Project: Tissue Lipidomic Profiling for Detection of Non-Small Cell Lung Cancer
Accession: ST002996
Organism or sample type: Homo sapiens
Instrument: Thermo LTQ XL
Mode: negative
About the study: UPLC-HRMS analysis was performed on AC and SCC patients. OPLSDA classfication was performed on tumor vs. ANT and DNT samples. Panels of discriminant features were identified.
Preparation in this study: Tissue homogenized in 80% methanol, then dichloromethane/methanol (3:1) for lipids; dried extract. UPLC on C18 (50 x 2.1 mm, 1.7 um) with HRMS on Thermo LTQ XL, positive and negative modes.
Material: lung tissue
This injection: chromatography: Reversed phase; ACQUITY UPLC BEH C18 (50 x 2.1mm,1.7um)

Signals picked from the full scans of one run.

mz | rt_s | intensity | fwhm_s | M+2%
470.1268 | 22 | 2.1e5 | 4 | -
547.1465 | 22 | 1.9e5 | 4 | -
137.0234 | 22 | 1.7e5 | 6 | -
431.1410 | 22 | 8.2e4 | 4 | -
191.0191 | 24 | 1.1e6 | 5 | -
293.1759 | 24 | 3.3e5 | 4 | -
219.0454 | 25 | 1.1e6 | 7 | -
330.0470 | 25 | 1.1e6 | 5 | -
245.0433 | 26 | 5.3e5 | 9 | -
308.0992 | 26 | 5.2e5 | 8 | -
208.8449 | 27 | 1.1e6 | 5 | -
263.0021 | 27 | 1.1e6 | 6 | -
294.8039 | 27 | 1.1e6 | 5 | -
110.9825 | 27 | 1.0e6 | 6 | -
191.9675 | 27 | 1.0e6 | 7 | -
197.9627 | 27 | 9.7e5 | 7 | -
232.9867 | 27 | 9.2e5 | 6 | -
353.0705 | 27 | 9.2e5 | 6 | -
240.9288 | 27 | 9.1e5 | 7 | -
101.0371 | 27 | 8.9e5 | 8 | -
364.8781 | 27 | 8.8e5 | 5 | -
302.8357 | 27 | 8.7e5 | 5 | -
381.0668 | 27 | 8.7e5 | 6 | -
102.9800 | 27 | 8.4e5 | 7 | -
189.0042 | 27 | 8.2e5 | 6 | -
206.0014 | 27 | 7.5e5 | 8 | -
442.8944 | 27 | 7.4e5 | 6 | -
299.9194 | 27 | 7.3e5 | 9 | -
285.9425 | 27 | 6.2e5 | 7 | -
330.9985 | 27 | 6.2e5 | 7 | -
117.0077 | 27 | 5.6e5 | 7 | -
372.8202 | 27 | 5.2e5 | 6 | -
607.1267 | 27 | 5.0e5 | 7 | -
162.9117 | 27 | 5.0e5 | 7 | -
163.9903 | 27 | 4.0e5 | 6 | -
385.9284 | 27 | 3.6e5 | 6 | -
351.9331 | 27 | 3.4e5 | 6 | -
233.0603 | 27 | 3.1e5 | 7 | -
192.9894 | 28 | 1.0e6 | 6 | -
280.8270 | 28 | 1.0e6 | 5 | -
312.8646 | 28 | 9.4e5 | 6 | -
388.1204 | 28 | 9.4e5 | 7 | -
264.0106 | 28 | 8.7e5 | 9 | -
250.9485 | 28 | 8.3e5 | 5 | -
314.8620 | 28 | 8.0e5 | 6 | -
211.9705 | 28 | 7.9e5 | 7 | -
161.9931 | 28 | 7.8e5 | 8 | -
279.0393 | 28 | 7.5e5 | 7 | -
243.0622 | 28 | 7.3e5 | 10 | -
304.8329 | 28 | 7.2e5 | 6 | -
300.7491 | 28 | 7.2e5 | 5 | -
243.9579 | 28 | 7.1e5 | 7 | -
196.9464 | 28 | 6.7e5 | 7 | -
212.8391 | 28 | 6.6e5 | 6 | -
126.0020 | 28 | 6.4e5 | 9 | -
308.9167 | 28 | 6.4e5 | 8 | -
244.8768 | 28 | 6.4e5 | 5 | -
701.1920 | 28 | 6.2e5 | 7 | -
354.8494 | 28 | 6.2e5 | 6 | -
341.9041 | 28 | 6.0e5 | 7 | -
108.9007 | 28 | 5.9e5 | 5 | -
212.9967 | 28 | 4.7e5 | 8 | -
172.9906 | 28 | 4.6e5 | 7 | -
256.0591 | 28 | 4.2e5 | 9 | -
178.0060 | 28 | 3.4e5 | 6 | -
395.9573 | 28 | 3.3e5 | 6 | -
281.0368 | 29 | 1.1e6 | 8 | -
104.9525 | 29 | 1.0e6 | 8 | -
322.8935 | 29 | 9.9e5 | 7 | -
139.9835 | 29 | 8.7e5 | 9 | -
282.9584 | 29 | 8.6e5 | 6 | -
293.9743 | 29 | 7.8e5 | 7 | -
176.0089 | 29 | 7.6e5 | 8 | -
374.9068 | 29 | 7.5e5 | 7 | -
216.0486 | 29 | 7.5e5 | 7 | -
180.0659 | 29 | 7.5e5 | 10 | -
209.0664 | 29 | 7.3e5 | 13 | -
254.9058 | 29 | 7.2e5 | 8 | -
317.9413 | 29 | 6.9e5 | 3 | -
350.9459 | 29 | 6.8e5 | 5 | -
150.0412 | 29 | 6.5e5 | 9 | -
369.1560 | 29 | 6.1e5 | 7 | -
496.9499 | 29 | 6.1e5 | 5 | -
221.9994 | 29 | 6.0e5 | 9 | -
335.0607 | 29 | 5.9e5 | 8 | -
162.9561 | 29 | 5.7e5 | 5 | -
246.8742 | 29 | 5.4e5 | 6 | -
324.8908 | 29 | 5.2e5 | 7 | -
240.0489 | 29 | 5.0e5 | 6 | -
200.0899 | 29 | 4.8e5 | 6 | -
127.0501 | 29 | 4.3e5 | 10 | -
174.1070 | 29 | 3.4e5 | 15 | -
196.0228 | 29 | 3.4e5 | 6 | -
301.9165 | 29 | 2.9e5 | 6 | -
213.0490 | 30 | 1.1e6 | 10 | -
347.0600 | 30 | 1.0e6 | 8 | -
239.0160 | 30 | 9.4e5 | 21 | -
131.0451 | 30 | 9.2e5 | 10 | -
292.9872 | 30 | 9.2e5 | 6 | -
231.0629 | 30 | 9.1e5 | 9 | -
